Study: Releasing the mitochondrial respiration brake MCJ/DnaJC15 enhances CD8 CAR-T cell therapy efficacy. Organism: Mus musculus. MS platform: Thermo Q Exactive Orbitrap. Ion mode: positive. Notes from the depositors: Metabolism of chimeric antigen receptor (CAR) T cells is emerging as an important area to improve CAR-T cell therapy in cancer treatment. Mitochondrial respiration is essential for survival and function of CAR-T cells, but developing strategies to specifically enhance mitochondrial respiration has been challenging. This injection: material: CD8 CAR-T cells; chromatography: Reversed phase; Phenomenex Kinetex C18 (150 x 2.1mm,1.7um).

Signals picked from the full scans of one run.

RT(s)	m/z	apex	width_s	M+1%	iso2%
197	600.450	5.6e4	10	-	-
197	515.392	7.9e5	4	31	5
197	110.522	9.2e4	4	-	-
197	580.430	5.3e4	4	35	-
197	558.417	5.3e4	3	-	-
198	85.076	7.8e5	1	-	-
198	99.056	5.7e5	1	-	-
198	113.071	5.1e5	1	-	-
198	83.061	4.9e5	1	-	-
198	124.087	4.6e5	1	-	-
198	153.113	1.2e5	2	-	-
198	113.108	1.0e5	2	-	-
198	559.891	8.1e4	4	71	-
198	155.129	7.5e4	3	-	-
198	95.061	7.4e4	1	-	-
198	169.145	5.9e4	2	-	-
198	149.082	5.7e4	2	-	-
198	181.145	4.9e4	2	-	-
198	70.065	4.9e4	3	-	-
198	161.082	4.8e4	2	-	-
198	471.366	8.8e5	4	28	5
198	84.286	2.8e5	3	-	-
198	557.414	2.1e5	4	57	-
198	111.092	1.5e5	2	-	-
198	449.384	5.5e4	4	37	-
198	483.377	5.4e4	8	70	-
198	74.096	1.1e6	2	-	-
198	494.442	3.0e5	4	33	6
198	535.400	1.9e5	4	62	-
198	427.339	4.7e5	4	-	-
198	450.415	2.4e5	4	-	-
198	385.347	9.5e4	8	29	-
198	578.437	6.9e4	10	54	-
198	507.868	4.5e4	9	-	-
199	101.071	8.4e4	1	-	-
199	167.129	7.1e4	2	-	-
199	179.093	6.5e4	2	-	-
199	405.357	1.1e5	4	27	-
199	537.878	6.8e4	4	68	-
200	422.384	7.1e5	4	26	-
200	110.522	7.2e4	3	-	-
200	451.419	6.5e4	4	24	-
200	513.387	1.6e5	4	51	-
200	428.343	1.2e5	4	13	-
200	515.865	7.6e4	4	22	-
200	383.313	2.0e5	4	-	-
200	406.389	1.6e5	4	21	-
200	361.331	6.4e4	4	-	-
200	570.421	5.4e4	4	64	-
201	84.286	2.3e5	1	-	-
201	378.358	2.2e5	4	25	-
201	491.374	1.3e5	4	57	-
201	99.055	6.1e5	2	-	-
201	124.087	4.9e5	2	-	-
201	113.071	4.9e5	3	-	-
201	123.079	1.6e5	2	-	-
201	493.852	5.8e4	4	62	-
201	384.317	4.7e4	4	-	-
202	83.061	4.4e5	2	-	-
202	128.118	3.2e5	3	6	-
202	556.424	7.4e4	8	60	-
202	469.361	7.3e4	4	71	-
203	140.082	1.6e5	3	-	-
203	110.071	1.2e5	5	-	-
203	122.071	8.9e4	3	-	-
203	548.408	6.8e4	4	-	-
203	107.061	6.6e4	2	-	-
203	101.035	6.1e4	4	-	-
203	136.087	5.8e4	2	-	-
203	140.118	5.5e4	3	-	-
203	114.103	5.4e4	4	-	-
203	96.068	4.8e4	3	-	-
203	111.092	1.7e5	3	-	-
203	471.839	5.4e4	3	43	-
203	110.522	5.3e4	1	-	-
203	312.363	3.1e5	16	-	-
203	526.395	6.5e4	4	62	-
204	74.096	1.1e6	11	-	-
204	716.230	8.6e4	9	55	50
204	313.366	6.7e4	16	-	-
204	110.522	6.1e4	7	-	-
204	504.382	5.9e4	5	61	-
205	163.098	2.4e5	2	-	-
205	161.082	7.8e4	2	-	-
205	202.109	5.1e4	4	-	-
205	160.074	5.1e4	2	-	-
205	148.087	4.9e4	2	-	-
205	179.129	4.5e4	2	-	-
205	176.106	4.4e4	2	-	-
205	536.888	4.8e4	10	-	-
206	85.076	7.8e5	2	-	-
206	83.061	5.6e5	1	-	-
206	99.056	5.1e5	2	-	-
206	124.087	4.1e5	1	-	-
206	87.092	4.1e5	1	-	-
206	126.103	2.8e5	1	-	-
206	111.092	2.3e5	1	-	-
206	97.076	2.3e5	1	-	-
206	112.087	1.9e5	1	-	-
206	153.113	1.5e5	5	-	-
206	113.108	1.5e5	1	-	-
206	101.071	1.3e5	1	-	-
206	99.092	1.2e5	1	-	-
206	138.103	9.0e4	2	-	-
206	167.129	8.6e4	2	-	-
206	140.118	8.3e4	1	-	-
206	155.129	8.3e4	2	-	-
206	95.061	7.5e4	2	-	-
206	151.098	6.9e4	2	-	-
206	165.113	6.8e4	2	-	-
206	152.118	6.1e4	2	-	-
206	149.082	5.7e4	1	-	-
206	169.145	5.7e4	8	-	-
206	70.065	4.7e4	2	-	-
206	131.082	4.5e4	5	-	-
206	84.286	2.4e5	2	-	-
206	534.912	5.5e4	8	-	-
206	482.369	5.3e4	4	44	-
208	85.076	6.1e5	1	-	-
208	83.061	3.1e5	1	-	-
208	124.087	2.2e5	2	-	-
208	111.092	1.2e5	2	-	-
208	101.071	7.7e4	1	-	-
208	146.980	5.8e5	7	-	-
208	84.286	2.4e5	3	-	-
209	284.295	5.6e4	4	-	-
209	99.055	4.2e5	1	-	-
209	83.061	4.2e5	1	-	-
209	124.087	4.2e5	1	-	-
209	97.076	1.3e5	2	-	-
209	534.411	7.8e4	12	-	-
209	512.398	7.6e4	11	-	-
209	629.471	4.9e4	12	-	-
210	202.078	9.4e5	7	-	-
210	607.960	4.3e4	11	-	-
210	514.875	4.8e4	10	-	-
210	111.092	1.8e5	1	-	-
210	97.076	1.4e5	1	-	-
210	153.113	1.1e5	2	-	-
211	144.982	1.1e6	1	-	-
211	110.522	5.4e4	3	-	-
211	84.286	2.2e5	1	-	-
211	512.899	4.8e4	11	32	-
211	70.065	4.3e4	9	-	-
211	97.076	1.9e5	3	-	-
211	140.082	1.5e5	6	-	-
211	101.071	9.9e4	3	-	-
211	136.087	7.7e4	6	-	-
211	96.068	4.9e4	3	-	-
211	149.082	4.8e4	4	-	-
212	99.056	5.2e5	2	-	-
212	123.079	1.8e5	6	-	-
212	163.098	1.6e5	2	9	-
212	607.458	6.5e4	10	-	-
212	95.061	6.4e4	3	-	-
212	98.072	4.4e4	6	-	-
212	84.286	2.3e5	3	-	-
212	85.076	6.9e5	5	3	-
212	83.061	4.6e5	3	-	-
212	113.071	4.4e5	3	6	-
212	124.087	4.1e5	2	-	-
212	594.494	2.1e5	4	34	-
212	708.512	7.1e4	22	-	-
212	108.068	5.0e4	3	-	-
212	585.947	4.7e4	12	-	-
212	612.505	4.4e4	4	35	-
213	87.092	3.2e5	3	-	-
213	128.118	2.8e5	3	-	-
213	126.103	2.2e5	8	-	-
213	111.092	2.0e5	2	-	-
213	112.087	1.5e5	11	-	-
213	113.108	1.3e5	2	-	-
213	99.092	8.4e4	6	-	-
213	622.526	4.8e4	4	33	-
213	114.103	6.5e4	3	-	-
213	152.118	5.4e4	4	-	-
213	154.134	5.0e4	4	-	-
213	74.096	1.0e6	4	-	-
213	90.977	2.6e5	31	-	-
214	585.445	7.6e4	11	-	-
214	490.385	6.2e4	9	-	-
215	110.522	5.2e4	2	-	-
215	84.286	2.2e5	2	-	-
216	85.076	7.3e5	3	-	-
216	99.056	5.2e5	1	-	-
216	83.061	4.4e5	1	-	-
216	124.087	4.2e5	1	6	-
216	87.092	3.6e5	4	-	-
216	111.092	1.8e5	1	-	-
216	97.076	1.6e5	3	-	-
216	153.113	9.4e4	1	-	-
216	101.071	9.0e4	1	-	-
216	167.129	8.3e4	1	-	-
216	122.071	8.2e4	6	-	-
216	155.129	7.7e4	2	-	-
216	165.113	6.5e4	1	-	-
216	95.061	6.1e4	1	-	-
216	151.098	5.4e4	1	-	-
216	179.093	5.4e4	3	-	-
216	107.061	5.1e4	1	-	-
